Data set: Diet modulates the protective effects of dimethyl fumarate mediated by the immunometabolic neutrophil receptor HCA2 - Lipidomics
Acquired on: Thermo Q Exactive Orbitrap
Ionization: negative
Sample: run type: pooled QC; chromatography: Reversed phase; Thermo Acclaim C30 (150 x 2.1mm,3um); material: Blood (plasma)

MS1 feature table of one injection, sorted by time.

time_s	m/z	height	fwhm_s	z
346	1144.4444	2.9e5	7	1
346	794.4788	2.9e5	10	1
346	930.4547	1.9e5	10	-
346	862.4677	1.6e5	10	-
346	441.0885	1.2e5	15	-
346	1090.4719	1.2e5	10	-
346	923.5085	1.2e5	17	-
346	429.1512	7.7e4	15	-
348	1076.4571	4.3e5	10	1
348	634.4461	3.0e5	14	1
348	520.9108	2.4e5	27	-
348	656.8868	1.4e5	105	-
348	547.9583	1.4e5	27	-
348	293.1762	1.4e5	12	-
348	351.2521	1.3e5	14	-
348	762.4549	1.2e5	11	-
348	819.9094	7.9e4	14	-
348	501.3961	7.7e4	38	-
348	572.4360	7.1e4	12	-
348	670.9030	6.9e4	39	-
348	453.3955	6.2e4	14	-
350	383.1898	4.7e5	9	-
350	650.4395	1.4e5	11	1
350	344.9985	1.4e5	18	-
350	283.2645	1.2e5	11	-
350	534.9266	1.1e5	22	-
350	602.9147	1.1e5	31	-
350	510.8819	1.0e5	7	-
350	673.4107	9.5e4	7	-
350	785.5093	8.0e4	9	-
350	578.8701	7.9e4	93	-
350	378.1539	7.4e4	15	-
350	827.1660	7.3e4	7	-
352	717.5206	4.0e5	11	-
352	657.4993	2.0e5	11	-
352	590.4202	1.5e5	9	-
352	412.1925	1.3e5	11	-
355	781.5510	5.4e4	6	-
355	646.8580	5.0e4	70	-
355	738.8904	4.4e4	68	-
355	881.5218	3.7e4	8	-
357	624.4264	3.5e5	11	1
357	564.4048	2.7e5	13	1
357	692.4152	5.6e4	14	1
357	971.6295	5.3e4	7	1
357	865.5046	5.0e4	12	-
357	760.4020	4.4e4	11	1
357	619.4232	3.9e4	10	1
357	828.3904	3.9e4	11	1
359	593.4074	3.5e4	8	-
360	720.4845	8.9e4	15	1
360	770.5002	6.9e4	14	1
363	1368.7669	1.2e5	12	1
365	602.4479	2.5e5	12	1
365	490.3584	5.7e4	9	1
366	655.4239	2.8e5	9	1
366	536.3893	1.1e5	12	1
366	1253.7756	6.6e4	9	1
366	1243.7456	6.2e4	10	1
366	1205.7550	4.8e4	9	1
366	1270.7655	4.8e4	10	1
366	572.4369	3.9e4	10	-
366	594.3944	3.8e4	17	1
367	560.4368	4.1e5	9	1
367	590.4475	1.7e5	9	1
369	842.5581	9.9e4	12	1
369	866.5573	3.5e4	18	1
370	780.5478	2.3e5	9	1
370	686.4788	7.4e4	14	1
370	693.5212	6.9e4	11	1
370	633.4998	4.9e4	12	1
370	848.5361	4.3e4	9	-
372	746.5003	3.2e5	12	1
372	841.5039	4.2e4	18	1
372	814.4887	4.1e4	11	1
372	1550.8467	4.0e4	11	1
375	579.3917	1.7e5	11	1
375	753.4579	1.1e5	11	1
375	601.3739	5.7e4	11	1
376	705.5208	1.5e5	9	1
376	645.4996	8.6e4	12	1
376	762.5100	6.8e4	15	1
376	818.5585	3.7e4	25	1
378	1339.7059	6.1e4	9	1
378	672.4512	4.4e4	9	1
378	1004.1908	3.5e4	9	1
379	1135.7111	1.5e5	10	1
381	750.5378	3.6e5	10	1
381	817.5051	8.3e4	17	-
381	818.5231	6.4e4	10	1
381	780.4774	5.6e4	14	-
381	597.3943	4.1e4	8	1
382	704.5337	3.6e5	10	1
382	607.4231	1.1e5	10	1
382	740.5109	9.8e4	10	1
383	1534.8507	1.8e5	10	1
383	619.4228	5.9e4	11	1
383	911.4630	5.6e4	13	2
383	586.4523	5.4e4	19	-
383	1602.8376	3.8e4	8	1
383	919.4613	3.8e4	11	2
385	1119.7166	2.3e5	10	1
385	779.4738	1.1e5	14	-
385	1234.7428	8.3e4	10	1
386	1356.7665	2.5e5	10	1
386	555.4636	1.5e5	11	1
386	1424.7544	5.3e4	8	1
386	637.4340	4.2e4	7	-
386	792.8620	4.1e4	69	-
386	503.4102	3.8e4	67	1
386	623.4518	3.8e4	14	-
388	616.4628	2.6e5	10	1
388	735.5314	1.2e5	12	1
388	1133.6954	1.0e5	10	1
388	675.5094	5.7e4	10	1
388	782.5004	5.4e4	10	1
388	903.4657	5.3e4	10	2
388	1323.7114	4.9e4	10	1
389	829.4896	2.0e5	9	1
389	738.5098	7.2e4	19	1
389	897.4770	3.8e4	12	-
391	854.5003	1.6e5	10	-
391	1388.7926	1.1e5	9	1
391	710.4275	7.2e4	9	1
391	925.5239	6.6e4	25	1
391	876.4820	5.3e4	8	1
391	659.4304	4.9e4	8	1
391	796.5153	4.8e4	16	1
391	914.3915	4.3e4	9	1
391	1012.4562	4.0e4	8	-
391	632.4108	4.0e4	6	-
392	642.4401	1.4e5	9	1
392	846.4027	6.7e4	9	1
392	778.4151	5.6e4	9	1
392	577.4503	5.0e4	9	-
392	944.4714	3.8e4	9	1
392	844.5722	3.7e4	15	-
392	982.3779	3.4e4	9	1
394	857.5183	6.2e4	18	1
395	872.5473	9.7e4	15	1
395	724.8744	7.7e4	69	-
397	688.5388	9.6e4	9	1
397	793.5049	8.5e4	18	1
397	734.5447	7.1e4	9	-
398	805.4892	1.0e5	12	1
398	578.4202	6.2e4	11	1
398	474.3630	5.2e4	9	-
400	761.5469	2.1e5	11	1
400	701.5259	7.4e4	10	1
400	1470.8120	7.4e4	10	1
400	638.4421	7.2e4	13	1
400	905.5216	5.9e4	9	1
400	829.5348	4.3e4	10	1
400	897.5216	3.6e4	11	1
401	1532.8352	4.4e4	8	-
401	686.4659	4.1e4	10	-
401	714.8456	3.9e4	64	-
402	550.4251	4.0e4	13	1
404	1305.7551	2.1e5	9	1
404	1259.7482	6.9e4	10	1
404	1373.7429	5.4e4	9	1
404	1444.8007	4.5e4	10	1
404	610.4465	4.0e4	11	1
405	772.5145	8.8e4	22	-
405	529.4270	5.3e4	19	-
405	901.5474	4.9e4	13	1
407	922.5626	1.0e5	13	1
407	1321.6950	5.0e4	11	1
408	687.4695	4.1e4	18	-
410	830.4992	3.0e5	12	1
410	852.4810	6.9e4	13	1
410	920.4684	5.4e4	9	1
410	988.4571	4.1e4	7	1
410	796.5219	3.5e4	20	1
411	621.4378	3.3e5	11	1
411	611.4089	8.7e4	8	1
411	769.5040	7.3e4	18	-
411	730.5095	7.0e4	11	1
411	1719.9181	3.9e4	8	1
411	1183.6937	3.6e4	9	-
413	522.3929	4.7e4	11	-
413	790.5669	4.3e4	8	1
413	815.6294	3.5e4	13	-
414	1263.4326	1.1e5	10	1
414	1532.8309	8.9e4	10	1
414	732.5274	8.6e4	15	-
414	1331.4210	7.9e4	8	1
414	913.4688	7.8e4	12	-
414	1399.4057	6.6e4	10	-
414	777.4934	6.0e4	12	1
414	869.5247	5.0e4	10	-
414	868.5150	5.0e4	10	-
414	1345.4373	4.1e4	7	-
414	660.4606	3.8e4	12	-
414	1277.4497	3.7e4	7	-
416	991.4850	4.6e5	10	1
416	923.4976	4.5e5	14	1
416	1059.4724	3.1e5	12	1
416	1127.4604	2.0e5	12	1
416	686.5214	1.7e5	10	1
